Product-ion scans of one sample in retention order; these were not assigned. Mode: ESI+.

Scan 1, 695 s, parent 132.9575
peaks <- data.frame(mz_array = c(87.034, 88.029, 89.014, 89.989, 91.074, 101.058, 103.116, 105.146, 115.071, 119.038),
  intensity_array = c(608, 339, 8252, 248, 563, 10000, 273, 3259, 101, 192))

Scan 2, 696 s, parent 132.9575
peaks <- data.frame(mz_array = c(87.032, 88.117, 88.985, 90.066, 91.118, 100.056, 101.005, 106.101, 119.039),
  intensity_array = c(743, 306, 9746, 222, 348, 159, 10000, 244, 142))

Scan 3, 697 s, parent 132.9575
peaks <- data.frame(mz_array = c(86.064, 87.074, 88.045, 88.953, 89.982, 91.055, 93.052, 101.023, 101.906, 103.126, 105.131, 115.117, 118.921),
  intensity_array = c(322, 745, 609, 7856, 364, 613, 101, 10000, 111, 150, 2642, 191, 239))

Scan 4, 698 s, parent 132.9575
peaks <- data.frame(mz_array = c(87.108, 88.985, 89.958, 101.038, 103.057, 105.144, 119.040),
  intensity_array = c(711, 8262, 232, 10000, 142, 2612, 177))

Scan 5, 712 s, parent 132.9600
peaks <- data.frame(mz_array = c(87.019, 88.122, 88.982, 89.956, 91.073, 97.112, 101.019, 103.102, 105.008, 119.106),
  intensity_array = c(673, 206, 6958, 188, 298, 106, 10000, 215, 1094, 374))

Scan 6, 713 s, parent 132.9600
peaks <- data.frame(mz_array = c(87.045, 88.971, 90.082, 100.992, 103.025, 105.102, 119.124),
  intensity_array = c(459, 7129, 163, 10000, 203, 1028, 204))

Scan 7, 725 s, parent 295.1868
peaks <- data.frame(mz_array = c(183.075, 218.898, 232.956, 235.293, 237.227, 238.263, 245.283, 250.237, 251.073, 252.232, 262.285, 263.299, 264.259, 265.200, 267.154, 277.316, 278.202, 280.276),
  intensity_array = c(4021, 431, 10000, 356, 557, 653, 506, 534, 1202, 596, 682, 1989, 615, 1230, 690, 5513, 346, 538))

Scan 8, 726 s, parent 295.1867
peaks <- data.frame(mz_array = c(171.214, 183.071, 218.920, 223.100, 232.925, 233.928, 237.210, 245.216, 250.860, 252.076, 262.291, 263.278, 264.191, 265.163, 267.275, 277.280, 279.331, 280.217),
  intensity_array = c(274, 6304, 324, 424, 10000, 458, 512, 433, 1345, 555, 401, 1877, 747, 1060, 775, 5820, 551, 506))

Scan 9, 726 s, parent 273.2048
peaks <- data.frame(mz_array = c(111.064, 129.114, 143.076, 161.070, 199.180, 214.195, 215.208, 216.274, 217.240, 227.222, 228.154, 229.194, 230.172, 240.250, 241.175, 243.182, 245.144, 255.278),
  intensity_array = c(381, 673, 7012, 10000, 128, 128, 439, 190, 186, 372, 448, 367, 296, 132, 1526, 190, 176, 508))

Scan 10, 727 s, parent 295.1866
peaks <- data.frame(mz_array = c(183.066, 185.224, 199.244, 218.937, 232.837, 233.828, 237.287, 238.298, 249.197, 251.037, 252.268, 253.301, 262.299, 263.265, 267.301, 277.233, 278.316, 280.178),
  intensity_array = c(8135, 388, 483, 376, 10000, 418, 447, 827, 476, 548, 626, 376, 501, 2583, 530, 4587, 363, 567))

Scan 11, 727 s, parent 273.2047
peaks <- data.frame(mz_array = c(115.107, 129.139, 143.067, 161.074, 162.199, 214.128, 215.175, 216.268, 217.271, 227.217, 228.124, 229.202, 230.219, 231.223, 241.130, 243.098, 244.162, 245.140),
  intensity_array = c(103, 621, 7920, 10000, 133, 179, 291, 142, 130, 324, 283, 334, 439, 181, 1898, 250, 105, 276))

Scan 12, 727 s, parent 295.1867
peaks <- data.frame(mz_array = c(183.046, 218.836, 221.247, 222.954, 232.887, 234.011, 237.136, 238.232, 245.230, 251.014, 252.016, 253.166, 263.275, 264.150, 265.154, 267.187, 279.282, 280.300),
  intensity_array = c(7573, 424, 329, 568, 10000, 692, 641, 1027, 464, 1481, 377, 520, 2542, 623, 1379, 839, 459, 348))

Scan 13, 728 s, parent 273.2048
peaks <- data.frame(mz_array = c(129.078, 143.105, 161.070, 215.203, 216.208, 227.167, 228.260, 229.125, 230.113, 231.248, 241.165, 243.086, 255.277),
  intensity_array = c(501, 6987, 10000, 245, 189, 297, 329, 277, 201, 126, 1715, 102, 282))

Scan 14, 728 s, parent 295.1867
peaks <- data.frame(mz_array = c(183.097, 193.212, 199.203, 211.204, 219.030, 223.248, 232.946, 233.981, 237.186, 238.297, 254.314, 259.190, 264.225, 265.226, 266.267, 277.343, 278.267, 280.203),
  intensity_array = c(6943, 206, 182, 238, 249, 389, 10000, 710, 319, 538, 193, 544, 709, 897, 226, 4177, 464, 222))

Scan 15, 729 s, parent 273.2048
peaks <- data.frame(mz_array = c(111.089, 129.066, 143.049, 161.036, 214.154, 215.179, 216.155, 227.172, 228.071, 229.215, 230.099, 231.138, 241.117, 242.122, 243.180, 244.275, 245.234, 255.298),
  intensity_array = c(499, 720, 7559, 10000, 146, 217, 136, 450, 406, 435, 321, 195, 2151, 180, 140, 187, 270, 343))

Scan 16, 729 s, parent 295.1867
peaks <- data.frame(mz_array = c(163.146, 169.034, 175.184, 183.130, 218.942, 232.908, 233.888, 238.206, 245.304, 250.238, 251.173, 252.270, 259.239, 264.102, 265.074, 267.250, 278.284, 280.298),
  intensity_array = c(195, 188, 209, 5903, 575, 10000, 477, 356, 350, 553, 1003, 454, 360, 663, 1224, 468, 204, 475))

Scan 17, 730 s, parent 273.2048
peaks <- data.frame(mz_array = c(111.060, 129.021, 143.051, 161.074, 214.255, 215.152, 216.131, 227.237, 228.092, 229.217, 230.219, 231.260, 240.243, 241.200, 242.292, 245.187, 258.292, 263.882),
  intensity_array = c(312, 633, 7056, 10000, 192, 269, 238, 296, 457, 531, 368, 232, 150, 1537, 161, 148, 136, 150))

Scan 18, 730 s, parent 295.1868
peaks <- data.frame(mz_array = c(183.045, 219.021, 223.129, 232.881, 233.963, 237.270, 238.288, 239.204, 249.284, 250.975, 252.165, 253.287, 265.129, 267.275, 276.329, 277.283, 279.167, 280.337),
  intensity_array = c(6987, 426, 812, 10000, 481, 500, 724, 494, 397, 1219, 470, 526, 959, 847, 379, 3584, 491, 433))

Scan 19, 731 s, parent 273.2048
peaks <- data.frame(mz_array = c(111.152, 129.098, 143.074, 161.116, 199.231, 214.195, 215.228, 216.211, 227.222, 228.194, 229.180, 230.271, 231.237, 241.192, 242.181, 243.186, 245.223, 263.814),
  intensity_array = c(291, 472, 7153, 10000, 136, 233, 375, 323, 326, 459, 311, 352, 210, 1863, 216, 137, 148, 216))

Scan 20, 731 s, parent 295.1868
peaks <- data.frame(mz_array = c(183.054, 197.100, 218.929, 232.879, 233.916, 249.262, 251.130, 252.156, 253.258, 259.192, 263.307, 264.259, 265.256, 267.255, 277.284, 279.264, 280.224, 286.758),
  intensity_array = c(4800, 257, 647, 10000, 486, 290, 695, 434, 308, 417, 2274, 610, 1098, 356, 2510, 408, 503, 314))

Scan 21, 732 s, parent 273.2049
peaks <- data.frame(mz_array = c(111.076, 129.061, 143.073, 161.055, 215.120, 216.244, 217.274, 227.164, 228.121, 229.139, 230.124, 231.256, 241.070, 243.156, 244.152, 245.214, 255.274, 263.878),
  intensity_array = c(337, 696, 6279, 10000, 300, 384, 230, 479, 458, 567, 337, 252, 1731, 159, 149, 191, 348, 142))

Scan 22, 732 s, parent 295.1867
peaks <- data.frame(mz_array = c(171.198, 183.080, 203.018, 218.951, 223.150, 232.917, 233.981, 238.251, 239.266, 250.312, 251.075, 252.229, 253.250, 258.878, 263.310, 264.292, 265.260, 267.260),
  intensity_array = c(183, 4045, 215, 532, 198, 10000, 674, 443, 185, 419, 925, 460, 351, 216, 2036, 371, 794, 370))

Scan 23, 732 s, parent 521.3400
peaks <- data.frame(mz_array = c(185.208, 258.279, 443.451, 502.719, 504.308),
  intensity_array = c(306, 148, 110, 10000, 202))

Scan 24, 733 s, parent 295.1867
peaks <- data.frame(mz_array = c(183.121, 218.895, 225.248, 232.893, 233.925, 237.244, 238.247, 249.251, 251.234, 252.192, 259.164, 262.822, 264.259, 265.135, 266.232, 267.206, 277.292, 280.236),
  intensity_array = c(3635, 403, 492, 10000, 519, 690, 369, 403, 538, 420, 347, 836, 659, 790, 456, 566, 2213, 359))

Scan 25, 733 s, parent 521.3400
peaks <- data.frame(mz_array = c(185.195, 258.293, 443.441, 502.651, 503.531, 504.349),
  intensity_array = c(330, 148, 109, 10000, 5654, 189))

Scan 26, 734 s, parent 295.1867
peaks <- data.frame(mz_array = c(183.051, 218.978, 232.906, 233.933, 238.227, 250.306, 251.135, 252.275, 259.107, 262.287, 263.250, 264.190, 265.086, 266.204, 267.283, 277.292, 278.321, 280.232),
  intensity_array = c(3899, 370, 10000, 446, 339, 531, 1298, 371, 428, 349, 1605, 544, 938, 377, 383, 2639, 376, 668))

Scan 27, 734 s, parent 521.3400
peaks <- data.frame(mz_array = c(185.210, 258.304, 502.739, 503.474, 504.159),
  intensity_array = c(340, 125, 10000, 3083, 231))

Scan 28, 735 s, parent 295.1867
peaks <- data.frame(mz_array = c(169.193, 183.064, 199.197, 218.944, 223.136, 232.873, 233.927, 238.285, 250.211, 251.047, 253.221, 263.252, 264.196, 265.104, 266.251, 277.311, 278.300, 280.328),
  intensity_array = c(250, 3147, 226, 539, 284, 10000, 681, 753, 493, 1053, 551, 1968, 727, 1140, 347, 2468, 406, 569))

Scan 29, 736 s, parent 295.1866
peaks <- data.frame(mz_array = c(183.104, 218.970, 222.999, 232.871, 233.865, 238.239, 249.206, 250.222, 250.997, 252.209, 254.216, 263.253, 264.281, 265.175, 266.109, 267.229, 277.263, 280.348),
  intensity_array = c(2238, 411, 245, 10000, 407, 335, 280, 273, 759, 348, 225, 1329, 516, 1039, 362, 445, 1958, 319))

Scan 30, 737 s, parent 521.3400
peaks <- data.frame(mz_array = c(185.176, 258.261, 443.448, 461.385, 502.673, 503.581, 504.242),
  intensity_array = c(260, 140, 110, 109, 10000, 5269, 178))

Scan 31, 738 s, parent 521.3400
peaks <- data.frame(mz_array = c(185.190, 258.250, 461.378, 502.710, 503.433, 504.051),
  intensity_array = c(258, 121, 118, 10000, 2191, 269))

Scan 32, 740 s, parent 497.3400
peaks <- data.frame(mz_array = c(185.185, 258.252, 419.405, 478.660, 479.520, 480.358),
  intensity_array = c(389, 133, 105, 10000, 5557, 176))

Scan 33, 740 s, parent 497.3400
peaks <- data.frame(mz_array = c(185.139, 478.688),
  intensity_array = c(398, 10000))

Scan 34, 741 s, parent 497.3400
peaks <- data.frame(mz_array = c(185.135, 478.681, 479.401, 480.101),
  intensity_array = c(308, 10000, 2788, 140))

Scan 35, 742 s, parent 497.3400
peaks <- data.frame(mz_array = c(185.127, 478.672, 479.394, 480.070),
  intensity_array = c(269, 10000, 2651, 130))

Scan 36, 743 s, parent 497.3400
peaks <- data.frame(mz_array = c(184.105, 185.073, 258.207, 479.404, 480.158),
  intensity_array = c(10000, 800, 171, 7832, 247))

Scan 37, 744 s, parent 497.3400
peaks <- data.frame(mz_array = c(185.092, 478.660, 479.415),
  intensity_array = c(307, 10000, 3567))

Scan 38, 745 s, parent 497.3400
peaks <- data.frame(mz_array = c(185.118, 478.689, 479.410),
  intensity_array = c(341, 10000, 3247))

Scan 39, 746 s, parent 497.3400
peaks <- data.frame(mz_array = c(166.160, 185.051, 258.172, 313.390, 419.386, 479.331, 479.983),
  intensity_array = c(100, 1020, 231, 164, 134, 10000, 556))

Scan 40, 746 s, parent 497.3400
peaks <- data.frame(mz_array = c(184.113, 185.080, 478.650, 479.388, 480.007),
  intensity_array = c(2949, 229, 10000, 2465, 158))

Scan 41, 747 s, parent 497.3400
peaks <- data.frame(mz_array = c(185.062, 258.191, 419.369, 479.421),
  intensity_array = c(1069, 255, 172, 10000))

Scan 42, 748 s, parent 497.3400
peaks <- data.frame(mz_array = c(184.095, 185.087, 258.153, 419.359, 479.378, 479.999),
  intensity_array = c(10000, 741, 176, 106, 7212, 442))

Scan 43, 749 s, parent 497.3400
peaks <- data.frame(mz_array = c(184.106, 185.086, 258.226, 479.408, 480.062),
  intensity_array = c(10000, 853, 191, 9878, 403))

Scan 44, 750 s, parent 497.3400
peaks <- data.frame(mz_array = c(184.102, 185.057, 258.181, 419.278, 479.411),
  intensity_array = c(10000, 696, 178, 106, 8052))

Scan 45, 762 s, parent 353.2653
peaks <- data.frame(mz_array = c(241.140, 267.249, 279.208, 281.272, 283.238, 293.110, 306.340, 307.369, 308.374, 309.139, 310.350, 320.400, 321.346, 323.094, 324.058, 325.110, 335.377, 338.267),
  intensity_array = c(1859, 2498, 1696, 4775, 1610, 9531, 3379, 3730, 3877, 5854, 10000, 4912, 2261, 9160, 2318, 7368, 7715, 2347))

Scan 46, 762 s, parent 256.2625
peaks <- data.frame(mz_array = c(74.086, 83.082, 85.107, 88.099, 93.111, 97.118, 100.091, 102.107, 107.130, 111.122, 116.129, 130.154, 172.193, 186.179, 200.186, 214.220, 226.175, 241.204),
  intensity_array = c(488, 900, 731, 10000, 486, 1132, 992, 9819, 597, 620, 4360, 2198, 1725, 1709, 1564, 1131, 713, 645))

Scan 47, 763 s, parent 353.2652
peaks <- data.frame(mz_array = c(215.098, 217.190, 243.193, 279.274, 281.163, 292.934, 294.254, 295.296, 307.022, 308.171, 309.195, 311.084, 320.345, 321.177, 322.863, 325.257, 335.333, 341.142),
  intensity_array = c(1383, 1456, 1403, 4028, 1533, 9844, 1473, 2998, 4417, 7026, 4685, 2234, 5654, 8862, 10000, 5762, 8809, 2849))

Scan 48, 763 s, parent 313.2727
peaks <- data.frame(mz_array = c(95.117, 103.118, 109.128, 117.119, 123.148, 125.143, 137.132, 139.119, 151.169, 165.186, 173.205, 187.168, 201.139, 221.239, 239.243, 257.305, 270.193, 281.277),
  intensity_array = c(4275, 481, 3848, 374, 2612, 650, 1505, 318, 863, 669, 298, 359, 264, 1006, 4460, 10000, 222, 1266))

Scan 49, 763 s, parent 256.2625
peaks <- data.frame(mz_array = c(74.047, 85.122, 88.097, 95.084, 97.130, 100.108, 102.101, 109.135, 111.087, 114.100, 116.118, 130.136, 135.168, 158.141, 186.179, 200.188, 226.202, 241.226),
  intensity_array = c(548, 575, 9614, 652, 1009, 859, 10000, 494, 598, 453, 5132, 2194, 470, 1909, 1763, 1289, 887, 446))

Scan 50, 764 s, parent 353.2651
peaks <- data.frame(mz_array = c(229.128, 265.022, 268.269, 279.192, 280.179, 281.321, 293.098, 293.917, 295.012, 296.195, 307.303, 309.289, 310.367, 320.321, 321.171, 323.009, 325.217, 334.375),
  intensity_array = c(2343, 3555, 3550, 3235, 2283, 3965, 7314, 2922, 2783, 2598, 6260, 7935, 2362, 2920, 10000, 8301, 6821, 4692))

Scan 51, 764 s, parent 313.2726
peaks <- data.frame(mz_array = c(95.103, 103.126, 109.127, 111.126, 117.109, 123.138, 125.168, 131.136, 137.151, 151.164, 165.178, 173.117, 187.208, 201.250, 221.242, 239.247, 269.260, 281.336),
  intensity_array = c(9028, 1190, 8467, 1661, 496, 5659, 1656, 508, 3818, 2144, 1821, 561, 654, 526, 2415, 10000, 775, 2871))

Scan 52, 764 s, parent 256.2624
peaks <- data.frame(mz_array = c(83.095, 85.098, 97.131, 100.107, 102.108, 116.125, 121.115, 130.133, 135.172, 144.139, 158.079, 172.179, 186.150, 200.160, 214.242, 225.181, 226.211, 241.198),
  intensity_array = c(792, 707, 789, 1024, 10000, 4131, 550, 2211, 466, 1372, 1326, 1592, 1625, 1175, 956, 529, 552, 580))

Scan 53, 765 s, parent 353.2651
peaks <- data.frame(mz_array = c(267.323, 279.299, 281.310, 282.969, 292.997, 296.354, 297.259, 307.332, 308.262, 309.242, 310.279, 311.061, 320.393, 322.986, 324.146, 325.178, 335.401, 341.043),
  intensity_array = c(1362, 1683, 1302, 2966, 5493, 1965, 1820, 3528, 6045, 4763, 4006, 3562, 7061, 10000, 1757, 3762, 5342, 1257))

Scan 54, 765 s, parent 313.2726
peaks <- data.frame(mz_array = c(97.113, 103.114, 109.134, 111.136, 117.107, 123.153, 125.149, 137.162, 151.164, 165.128, 179.210, 187.230, 221.254, 239.274, 257.307, 269.234, 281.349, 285.071),
  intensity_array = c(1331, 396, 3521, 660, 309, 2883, 812, 1378, 816, 671, 240, 301, 923, 3940, 10000, 260, 1589, 238))

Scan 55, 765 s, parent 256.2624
peaks <- data.frame(mz_array = c(81.078, 88.113, 102.131, 107.144, 111.128, 116.127, 121.120, 130.136, 158.144, 172.200, 186.210, 200.190, 213.265, 214.215, 225.165, 226.174, 228.217, 241.199),
  intensity_array = c(490, 9424, 10000, 456, 624, 4558, 545, 2231, 1509, 1631, 1689, 1549, 517, 1089, 356, 851, 481, 657))

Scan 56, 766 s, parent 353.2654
peaks <- data.frame(mz_array = c(279.256, 281.258, 284.288, 293.053, 295.115, 308.368, 309.261, 310.196, 311.171, 320.310, 321.221, 323.159, 325.236, 334.368, 335.319, 336.327, 337.056, 344.381),
  intensity_array = c(2522, 2559, 3015, 8701, 2993, 6025, 8281, 2744, 4241, 8291, 9092, 8237, 10000, 3816, 9277, 2937, 2935, 3000))

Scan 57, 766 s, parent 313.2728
peaks <- data.frame(mz_array = c(99.091, 103.143, 109.138, 117.146, 123.153, 125.144, 137.163, 139.178, 151.156, 173.208, 187.177, 239.283, 257.317, 263.264, 269.254, 270.305, 285.123, 295.359),
  intensity_array = c(209, 458, 3550, 303, 2747, 740, 1609, 336, 895, 233, 278, 4465, 10000, 296, 341, 168, 218, 264))

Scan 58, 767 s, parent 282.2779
peaks <- data.frame(mz_array = c(111.153, 121.161, 123.151, 128.173, 135.156, 137.169, 142.157, 149.104, 163.176, 165.215, 170.196, 177.182, 184.171, 191.182, 198.179, 212.236, 226.229, 265.303),
  intensity_array = c(525, 376, 347, 362, 701, 372, 392, 1027, 827, 412, 342, 535, 407, 471, 410, 423, 404, 10000))

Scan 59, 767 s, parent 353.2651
peaks <- data.frame(mz_array = c(161.181, 234.269, 239.269, 281.318, 293.014, 294.304, 295.360, 297.141, 307.300, 308.291, 309.255, 311.386, 321.383, 322.835, 325.159, 326.267, 336.393, 338.353),
  intensity_array = c(1372, 1742, 2666, 1709, 7715, 2100, 2042, 2666, 3809, 3560, 5156, 1387, 4202, 10000, 7065, 2742, 1438, 2700))

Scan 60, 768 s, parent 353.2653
peaks <- data.frame(mz_array = c(279.290, 281.140, 292.957, 294.293, 306.348, 307.251, 308.226, 309.244, 310.309, 311.172, 321.052, 322.269, 323.113, 324.362, 325.238, 331.710, 335.342, 338.333),
  intensity_array = c(2162, 1992, 9326, 1876, 6646, 5171, 5679, 6079, 2222, 3799, 7954, 3398, 10000, 4202, 4829, 2090, 6479, 1956))

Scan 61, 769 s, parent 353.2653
peaks <- data.frame(mz_array = c(241.293, 265.312, 293.044, 294.132, 297.301, 307.366, 308.204, 309.232, 310.223, 311.229, 321.391, 322.309, 323.132, 325.147, 334.296, 335.360, 336.335, 350.409),
  intensity_array = c(1471, 1619, 9316, 1792, 2625, 5449, 6504, 6768, 3909, 1718, 3113, 2664, 10000, 6582, 1670, 6294, 2998, 1427))

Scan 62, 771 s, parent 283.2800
peaks <- data.frame(mz_array = c(97.119, 109.141, 111.147, 135.113, 136.162, 142.147, 149.133, 150.144, 151.163, 163.162, 164.138, 177.189, 178.179, 184.188, 240.219, 247.300, 248.307, 266.335),
  intensity_array = c(564, 374, 403, 476, 346, 354, 558, 561, 342, 565, 528, 417, 489, 353, 353, 2021, 8179, 10000))

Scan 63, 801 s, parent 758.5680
peaks <- data.frame(mz_array = c(422.386, 443.329, 478.378, 479.385, 496.366, 497.365, 498.431, 502.339, 503.346, 504.340, 520.347, 521.366, 574.549, 575.544, 576.515, 577.515, 698.579, 699.572),
  intensity_array = c(188, 226, 3889, 1158, 10000, 2632, 481, 6807, 2363, 436, 1869, 647, 375, 2406, 1176, 295, 468, 257))

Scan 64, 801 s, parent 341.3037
peaks <- data.frame(mz_array = c(103.096, 109.146, 111.143, 123.122, 135.110, 137.154, 151.193, 165.161, 187.232, 193.168, 201.167, 215.203, 249.316, 265.315, 277.275, 285.354, 285.979, 309.354),
  intensity_array = c(276, 2544, 1584, 2026, 242, 1276, 609, 394, 421, 282, 379, 420, 937, 331, 289, 10000, 326, 675))

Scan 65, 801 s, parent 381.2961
peaks <- data.frame(mz_array = c(269.176, 280.283, 293.356, 311.264, 321.239, 322.277, 323.295, 325.182, 335.278, 336.352, 348.693, 349.370, 350.276, 351.245, 363.363, 364.237, 365.365, 371.691),
  intensity_array = c(4866, 2766, 2651, 2269, 7280, 1716, 1752, 3459, 8257, 9619, 3098, 10000, 1644, 1956, 8511, 2598, 1437, 1910))

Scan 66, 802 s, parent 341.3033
peaks <- data.frame(mz_array = c(103.112, 109.147, 111.136, 121.158, 123.138, 125.127, 137.171, 139.129, 153.123, 165.164, 187.133, 193.187, 201.139, 215.203, 229.246, 249.312, 267.327, 323.374),
  intensity_array = c(1074, 10000, 5879, 1078, 8550, 1787, 5522, 986, 895, 1876, 1647, 1060, 1349, 1450, 1152, 3733, 8809, 1008))

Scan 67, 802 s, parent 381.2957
peaks <- data.frame(mz_array = c(269.145, 279.905, 283.304, 291.201, 306.197, 307.665, 321.308, 325.223, 335.351, 336.299, 337.303, 338.251, 345.342, 348.689, 349.372, 351.165, 363.392, 366.365),
  intensity_array = c(4414, 3064, 3628, 3025, 1730, 1947, 4155, 5532, 7192, 10000, 1748, 1663, 2295, 2063, 7090, 2310, 3765, 1929))

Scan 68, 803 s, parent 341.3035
peaks <- data.frame(mz_array = c(103.090, 109.117, 111.123, 123.143, 125.130, 137.117, 151.154, 165.098, 187.149, 193.142, 201.122, 215.170, 249.263, 265.293, 267.291, 285.287, 309.295, 323.396),
  intensity_array = c(329, 2517, 1709, 2246, 540, 1431, 758, 415, 329, 326, 349, 322, 979, 297, 2450, 10000, 515, 345))

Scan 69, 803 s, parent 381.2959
peaks <- data.frame(mz_array = c(210.129, 237.157, 247.845, 255.311, 269.123, 291.247, 295.335, 306.344, 307.171, 321.168, 322.745, 325.305, 335.302, 336.293, 349.257, 350.078, 351.214, 363.370),
  intensity_array = c(1791, 2313, 1932, 2340, 5566, 4280, 2402, 2581, 2369, 9341, 2455, 4121, 8623, 10000, 8633, 3865, 5073, 6719))

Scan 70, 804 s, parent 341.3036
peaks <- data.frame(mz_array = c(103.097, 109.138, 123.132, 137.123, 139.123, 153.184, 173.139, 179.163, 187.189, 193.177, 201.245, 215.193, 229.252, 243.237, 249.297, 267.294, 309.269, 323.385),
  intensity_array = c(1268, 10000, 9126, 6729, 1078, 1180, 1061, 1210, 1654, 1220, 1749, 1724, 1486, 771, 4111, 9414, 1868, 938))

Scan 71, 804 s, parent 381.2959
peaks <- data.frame(mz_array = c(209.132, 235.154, 267.143, 269.117, 279.233, 307.336, 309.319, 321.336, 325.253, 325.944, 335.416, 336.358, 337.142, 345.320, 349.277, 350.315, 363.410, 372.114),
  intensity_array = c(2079, 2561, 1445, 3894, 2314, 1730, 1737, 5601, 3528, 1576, 5205, 7163, 2288, 3354, 10000, 1720, 7280, 1584))

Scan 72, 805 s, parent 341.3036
peaks <- data.frame(mz_array = c(109.146, 123.151, 125.133, 137.139, 151.133, 153.169, 165.192, 173.162, 179.213, 187.193, 193.178, 201.180, 215.211, 229.207, 267.336, 285.334, 285.999, 309.249),
  intensity_array = c(2622, 2104, 504, 1525, 828, 255, 394, 327, 289, 406, 317, 384, 407, 293, 2499, 10000, 324, 464))

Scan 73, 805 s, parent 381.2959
peaks <- data.frame(mz_array = c(255.259, 269.148, 281.145, 283.241, 291.229, 293.299, 321.326, 323.286, 325.051, 335.277, 336.281, 337.320, 348.290, 349.212, 352.411, 363.356, 372.348, 381.293),
  intensity_array = c(2029, 4158, 1581, 2627, 1906, 2295, 6025, 1598, 3086, 5430, 10000, 5654, 2185, 8618, 2469, 7505, 1390, 3635))

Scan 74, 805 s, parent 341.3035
peaks <- data.frame(mz_array = c(109.129, 121.141, 137.161, 151.148, 165.170, 173.148, 187.142, 193.168, 201.192, 215.224, 229.223, 243.273, 249.305, 267.331, 285.333, 285.967, 309.277, 323.398),
  intensity_array = c(2371, 294, 1521, 706, 420, 323, 367, 300, 519, 504, 272, 269, 817, 2639, 10000, 298, 446, 285))

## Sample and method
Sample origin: Homo sapiens
Acquired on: LTQ Orbitrap Velos (Thermo Scientific)
Material: maternal plasma
Title: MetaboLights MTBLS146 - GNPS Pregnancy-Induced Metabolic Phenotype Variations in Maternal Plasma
